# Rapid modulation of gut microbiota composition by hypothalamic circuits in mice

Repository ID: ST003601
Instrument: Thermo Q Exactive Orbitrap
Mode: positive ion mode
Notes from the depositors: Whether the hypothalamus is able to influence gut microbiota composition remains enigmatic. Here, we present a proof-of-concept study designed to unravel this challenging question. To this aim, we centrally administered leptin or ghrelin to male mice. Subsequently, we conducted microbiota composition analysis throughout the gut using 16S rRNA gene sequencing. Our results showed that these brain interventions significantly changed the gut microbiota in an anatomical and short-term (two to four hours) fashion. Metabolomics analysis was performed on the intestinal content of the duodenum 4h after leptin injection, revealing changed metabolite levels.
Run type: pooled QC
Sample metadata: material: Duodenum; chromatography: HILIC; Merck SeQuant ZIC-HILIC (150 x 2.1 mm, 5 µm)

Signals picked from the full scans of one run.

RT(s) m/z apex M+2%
1534 134.0633 5.6e4 -
1534 108.0573 4.6e4 -
1544 114.0704 3.7e4 -
1547 83.0629 4.5e5 -
1547 108.0681 4.3e5 -
1547 192.9444 3.1e5 -
1547 164.9673 3.8e4 -
1553 83.0799 1.5e5 -
1553 293.8955 5.4e4 -
1556 84.0574 4.5e5 -
1556 60.0447 2.2e5 -
1556 61.0399 2.2e5 -
1556 96.0574 5.5e4 -
1559 148.9934 6.1e5 -
1559 79.9898 5.1e5 -
1559 74.0601 4.0e5 -
1559 96.0637 3.7e5 -
1559 66.0340 2.3e5 -
1559 60.0810 1.8e5 -
1559 82.0526 6.6e4 -
1563 76.0393 4.5e5 -
1563 266.8766 3.8e4 -
1569 94.0525 4.7e5 -
1569 83.0578 3.9e5 -
1569 208.9183 1.4e5 -
1572 107.9668 1.4e6 -
1572 118.0862 8.8e5 -
1572 82.0481 7.4e5 -
1572 123.0552 5.2e5 -
1572 108.0681 4.5e5 -
1572 165.9254 1.5e5 -
1572 81.0424 1.3e5 -
1572 110.0600 6.7e4 -
1572 250.9027 6.6e4 -
1572 199.9171 4.9e4 -
1572 191.9620 4.2e4 -
1582 141.1134 4.1e5 -
1582 83.0802 1.6e5 -
1585 130.1590 1.1e6 -
1585 108.0682 4.8e5 -
1585 79.9898 4.3e5 -
1585 82.0526 6.4e4 -
1585 81.0251 5.6e4 -
1585 96.0573 5.1e4 -
1598 66.0340 2.3e5 -
1601 88.0757 6.5e5 -
1601 88.0393 3.2e5 -
1604 167.9224 4.7e4 -
1607 130.1590 1.1e6 -
1607 94.0525 5.0e5 -
1607 96.0637 4.3e5 -
1607 74.0601 3.6e5 -
1607 103.9551 7.5e4 -
1607 110.0599 4.6e4 -
1610 66.0340 2.2e5 -
1610 83.0805 1.9e5 -
1610 82.0526 7.9e4 -
1610 81.0642 6.1e4 -
1610 257.9336 4.2e4 -
1620 130.1590 9.7e5 -
1620 62.0603 1.5e5 -
1620 240.9435 6.5e4 -
1620 218.9810 4.2e4 -
1623 82.0481 8.4e5 -
1623 79.9898 4.6e5 -
1623 74.0601 3.0e5 -
1623 60.0810 1.5e5 -
1623 247.8467 5.8e4 -
1623 108.0574 3.9e4 -
1626 84.0807 4.9e5 -
1626 83.0401 1.7e5 -
1630 96.0574 5.4e4 -
1633 84.0574 6.0e5 -
1633 94.0525 5.1e5 -
1633 61.0399 2.3e5 -
1633 83.0399 1.9e5 -
1633 108.0574 4.2e4 -
1633 110.0599 4.1e4 -
1636 74.0965 1.6e6 -
1636 141.1134 3.1e5 -
1636 181.8992 5.9e4 -
1636 249.8437 5.1e4 -
1639 76.0394 4.3e5 -
1639 180.9897 1.2e5 -
1639 232.9885 3.9e4 -
1642 83.0803 2.2e5 -
1652 96.0637 4.7e5 -
1655 108.0682 6.2e5 -
1655 66.0340 2.4e5 -
1658 83.0580 6.0e5 -
1658 88.0393 4.4e5 -
1658 61.0399 2.6e5 -
1658 138.9953 1.3e5 -
1658 183.9888 8.4e4 -
1661 118.0862 9.6e5 -
1661 95.0572 6.9e4 -
1665 82.0526 8.6e4 -
1665 96.0573 6.8e4 -
1665 81.0253 6.1e4 -
1668 66.0340 2.1e5 -
1668 84.0442 4.3e4 -
1674 108.0574 4.0e4 -
1677 83.0812 2.2e5 -
1677 211.9518 7.2e4 -
1681 146.9803 9.5e5 -
1681 130.1590 8.9e5 -
1681 79.0291 6.2e5 -
1681 88.0757 5.6e5 -
1681 94.0525 5.4e5 -
1681 199.9752 3.6e5 -
1681 241.0016 2.0e5 -
1681 232.9115 1.3e5 -
1681 141.9581 1.0e5 -
1681 82.0527 9.5e4 -
1684 137.0458 1.4e6 -
1684 116.0706 1.3e6 -
1684 118.0862 1.0e6 -
1684 90.0913 5.3e5 -
1684 76.0394 5.1e5 -
1684 123.0552 5.0e5 -
1684 67.0418 4.6e5 -
1684 102.0913 4.1e5 -
1684 224.0115 2.4e5 -
1684 191.8852 3.7e4 -
1687 108.0682 7.2e5 -
1687 60.0447 5.6e5 -
1687 66.0340 2.3e5 -
1687 215.9792 1.5e5 -
1687 139.9878 9.1e4 -
1687 103.9551 7.2e4 -
1687 81.0648 5.6e4 -
1687 180.0217 4.5e4 -
1687 328.9148 3.9e4 -
1694 79.0292 5.1e5 -
1694 83.0798 1.7e5 -
1697 74.0965 1.2e6 -
1697 139.1190 2.5e5 -
1697 83.0398 2.5e5 -
1697 74.0601 2.1e5 -
1697 83.0817 1.3e5 -
1697 83.0718 5.0e4 -
1700 82.0481 8.6e5 -
1700 94.0525 5.3e5 -
1700 95.0635 6.7e4 -
1700 318.8861 5.3e4 -
1703 83.0804 2.4e5 -
1706 60.0447 7.5e5 -
1706 82.0527 8.3e4 -
1716 96.0573 6.3e4 -
1719 84.0574 9.0e5 -
1719 108.0682 6.6e5 -
1719 61.0399 3.2e5 -
1719 215.9838 5.4e4 -
1719 308.8575 5.3e4 -
1722 118.0862 8.8e5 -
1722 60.0447 8.5e5 -
1722 130.1590 8.4e5 -
1722 83.0404 2.8e5 -
1722 84.0442 8.5e4 -
1722 353.8291 4.5e4 -
1722 111.0202 4.1e4 -
1726 105.0424 1.3e6 -
1726 96.0637 4.7e5 -
1726 189.8882 6.5e4 -
1726 786.5986 3.8e4 -
1726 113.0345 3.7e4 -
1732 758.5682 6.5e4 -
1735 84.0574 9.1e5 -
1735 172.9563 4.7e5 -
1735 217.9792 4.5e4 -
1735 369.3511 4.2e4 -
1735 211.9875 4.1e4 -
1735 351.8319 4.1e4 -
1735 246.8886 3.6e4 -
1739 74.0965 1.1e6 -
1739 82.0481 8.4e5 -
1739 130.1590 7.8e5 -
1739 213.9827 5.4e5 -
1739 61.0399 3.4e5 -
1739 66.0340 1.9e5 -
1739 79.0213 4.5e4 -
1739 89.5066 4.2e4 -
1739 103.0947 4.1e4 -
1742 110.5217 5.3e4 -
1748 83.0807 3.3e5 -
1748 83.0405 3.1e5 -
1748 84.0442 8.2e4 -
1748 83.0722 5.7e4 -
1751 137.0458 1.1e6 -
1751 83.0630 8.3e5 -
1751 95.0562 5.3e4 -
1751 108.0574 3.8e4 -
1755 84.0574 9.8e5 -
1755 102.0913 7.5e5 -
1755 110.0200 4.6e5 -
1755 88.0757 4.5e5 -
1755 67.0419 3.7e5 -
1755 79.9898 3.6e5 -
1758 83.0397 3.1e5 -
1758 174.9533 1.5e5 -
1758 82.0527 7.4e4 -
1758 83.0689 6.1e4 -
1758 244.8884 4.1e4 -
1758 759.5715 3.6e4 -
1764 83.0410 1.9e5 -
1767 66.0340 1.8e5 -
1771 83.0403 2.7e5 -
1771 84.0443 7.5e4 -
1777 90.0549 1.4e6 -
1780 83.0630 5.0e5 -
1780 79.9898 3.6e5 -
1780 61.0399 1.7e5 -
1783 94.0525 4.7e5 -
1787 96.0637 4.1e5 -
1790 105.0423 1.0e6 -
1790 108.0681 6.5e5 -
1790 83.0408 1.6e5 -
1790 96.0574 6.5e4 -
1790 81.0648 4.3e4 -
1793 116.0706 1.3e6 -
1793 74.0965 1.0e6 -
1793 82.0526 6.9e4 -
1799 61.0399 1.2e5 -
1806 96.0573 5.2e4 -
1809 98.0600 2.2e5 -
1812 90.0549 1.4e6 -
1812 108.0682 6.2e5 -
1812 79.0291 5.1e5 -
1812 88.0756 4.8e5 -
1812 94.0525 4.5e5 -
1812 96.0637 4.4e5 -
1812 76.0393 3.6e5 -
1812 66.0340 1.8e5 -
1812 79.0420 1.1e5 -
1812 82.0526 7.6e4 -
1825 116.0706 1.4e6 -
1825 74.0965 1.0e6 -
1825 150.0583 2.1e5 -
1832 82.0526 7.9e4 -
1835 105.0424 8.5e5 -
1835 83.0805 1.7e5 -
1835 74.0600 1.2e5 -
1835 84.0442 7.7e4 -
1838 90.0549 1.3e6 -
1838 130.1590 9.1e5 -
1838 108.0682 6.4e5 -
1838 94.0525 4.9e5 -
1838 79.9898 3.8e5 -
1838 98.0600 2.8e5 -
1838 141.1134 1.8e5 -
1841 88.0393 9.5e5 -
1841 83.0400 1.6e5 -
1841 137.0821 7.2e4 -
1858 130.1590 9.8e5 -
1858 123.0552 2.3e5 -
1861 116.0706 1.5e6 -
1861 90.0549 1.2e6 -
1861 105.0423 9.5e5 -
1861 79.9898 3.6e5 -
1861 141.1134 1.6e5 -
1861 84.0443 9.3e4 -
1861 96.0573 5.6e4 -
1861 83.0518 4.4e4 -
1864 94.0527 4.4e5 -
1870 81.0259 4.7e4 -
1874 82.0481 7.6e5 -
1874 60.0447 3.8e5 -
1874 102.0913 3.4e5 -
1874 66.0340 1.6e5 -
1877 83.0802 1.9e5 -
1890 132.1019 1.6e6 -
1890 83.0409 1.3e5 -
1893 130.1590 1.1e6 -
1893 74.0965 9.9e5 -
1893 108.0682 6.5e5 -
1893 88.0757 4.9e5 -
1893 96.0637 4.2e5 -
1893 79.9898 3.9e5 -
1893 90.0913 3.3e5 -
1893 84.0443 7.4e4 -
1896 74.0601 1.1e5 -
1903 105.0425 6.4e5 -
1909 130.1590 1.1e6 -
1909 83.0401 1.6e5 -
1912 116.0706 1.3e6 -
1912 90.0549 1.2e6 -
1912 82.0481 7.3e5 -
1912 88.0757 4.9e5 -
1912 96.0574 5.5e4 -
1916 83.0808 1.6e5 -
1916 66.0340 1.5e5 -
1919 74.0965 9.9e5 -
1919 108.0682 6.4e5 -
1919 81.0647 4.4e4 -
1922 84.0578 4.1e5 -
1922 81.0257 4.7e4 -
1925 96.0573 5.4e4 -
1929 81.0425 1.1e5 -
1941 96.0573 5.4e4 -
1945 137.0458 8.4e5 -
1945 84.0577 4.3e5 -
1945 83.0812 1.5e5 -
1945 82.0526 8.0e4 -
1948 108.0682 6.3e5 -
1951 84.0807 1.2e6 -
1951 90.0549 1.1e6 -
1951 82.0481 7.2e5 -
1954 74.0965 1.1e6 -
1964 60.0810 1.2e5 -
1967 96.0637 4.0e5 -
1967 66.0340 1.7e5 -
1971 108.0682 6.3e5 -
1971 74.0601 1.2e5 -
1971 96.0573 5.7e4 -
1974 90.0549 1.1e6 -
1974 82.0481 7.3e5 -
1974 60.0447 3.9e5 -
1974 83.0398 1.5e5 -
